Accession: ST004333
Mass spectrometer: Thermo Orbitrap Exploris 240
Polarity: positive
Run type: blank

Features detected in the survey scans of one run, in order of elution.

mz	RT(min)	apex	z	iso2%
504.862	9.20	6.1e3	-	-
243.972	9.20	5.3e3	-	-
226.180	9.20	5.2e3	-	-
444.894	9.20	5.0e3	-	-
304.947	9.20	4.9e3	-	-
426.884	9.20	4.8e3	-	-
239.001	9.20	4.7e3	-	-
123.100	9.20	4.6e3	-	-
445.383	9.23	7.6e3	-	-
348.937	9.23	7.6e3	-	-
424.924	9.23	7.4e3	-	-
261.242	9.23	6.3e3	-	-
580.297	9.23	5.7e3	-	-
438.843	9.23	5.6e3	-	-
198.127	9.23	5.1e3	-	-
203.183	9.23	4.2e3	-	-
346.946	9.26	1.4e4	-	-
364.957	9.26	1.1e4	-	-
324.907	9.26	6.3e3	-	-
218.153	9.26	5.1e3	-	-
277.201	9.26	4.3e3	-	-
178.123	9.29	6.2e4	-	-
526.843	9.29	5.5e3	-	-
419.316	9.29	5.4e3	-	-
251.032	9.32	7.0e3	-	-
169.133	9.32	6.5e3	-	-
286.937	9.32	5.3e3	-	-
265.918	9.32	4.9e3	-	-
152.100	9.32	4.4e3	-	-
366.874	9.35	9.3e3	-	-
243.936	9.35	5.9e3	-	-
268.969	9.35	5.1e3	-	-
173.153	9.35	4.9e3	-	-
410.937	9.38	6.4e3	-	-
522.826	9.38	5.0e3	-	-
447.347	9.38	4.9e3	-	-
184.169	9.38	4.9e3	-	-
213.184	9.38	4.3e3	-	-
267.172	9.38	4.2e3	-	-
131.118	9.41	9.3e3	-	-
188.128	9.41	5.8e3	-	-
180.159	9.41	5.6e3	-	-
681.484	9.41	5.4e3	-	-
315.264	9.41	4.9e3	-	-
400.215	9.41	4.8e3	-	-
213.931	9.41	4.6e3	-	-
427.877	9.44	4.9e3	-	-
432.919	9.44	4.6e3	-	-
747.566	9.44	4.3e3	-	-
124.087	9.50	1.9e4	-	-
403.232	9.50	5.3e3	-	-
147.959	9.50	5.2e3	-	-
228.901	9.50	5.0e3	-	-
318.275	9.50	4.7e3	-	-
472.838	9.50	4.7e3	-	-
249.206	9.50	4.6e3	-	-
308.850	9.53	4.5e3	-	-
184.889	9.56	6.0e3	-	-
175.096	9.56	5.0e3	-	-
338.254	9.59	6.5e3	-	-
282.888	9.59	5.2e3	-	-
165.112	9.59	4.8e3	-	-
310.201	9.62	6.0e3	-	-
548.346	9.62	6.0e3	-	-
393.291	9.62	5.2e3	-	-
286.249	9.62	5.2e3	-	-
616.463	9.62	4.7e3	-	-
294.227	9.65	1.7e4	-	-
128.957	9.65	9.2e3	-	-
250.201	9.65	7.7e3	-	-
227.200	9.67	4.3e3	-	-
516.902	9.70	5.6e3	-	-
235.154	9.70	5.1e3	-	-
240.159	9.73	1.7e4	-	-
478.302	9.73	6.0e3	-	-
204.138	9.73	5.6e3	-	-
242.878	9.73	5.3e3	-	-
512.857	9.73	5.0e3	-	-
556.505	9.73	4.4e3	-	-
450.431	9.73	4.3e3	-	-
185.201	9.76	1.5e4	-	-
202.073	9.76	9.5e3	-	-
592.373	9.76	9.2e3	-	-
416.268	9.76	6.5e3	-	-
294.173	9.76	6.2e3	-	-
285.228	9.76	5.8e3	-	-
460.294	9.79	1.1e4	-	-
346.204	9.79	1.1e4	-	-
185.164	9.79	8.3e3	-	-
123.117	9.79	6.7e3	-	-
280.162	9.79	6.1e3	-	-
332.189	9.82	6.2e3	-	-
480.857	9.82	5.4e3	-	-
172.169	9.82	5.2e3	-	-
144.065	9.82	5.0e3	-	-
206.175	9.85	5.3e3	-	-
215.223	9.87	6.3e3	-	-
332.895	9.87	4.8e3	-	-
442.338	9.93	5.1e3	-	-
162.149	9.96	7.2e3	-	-
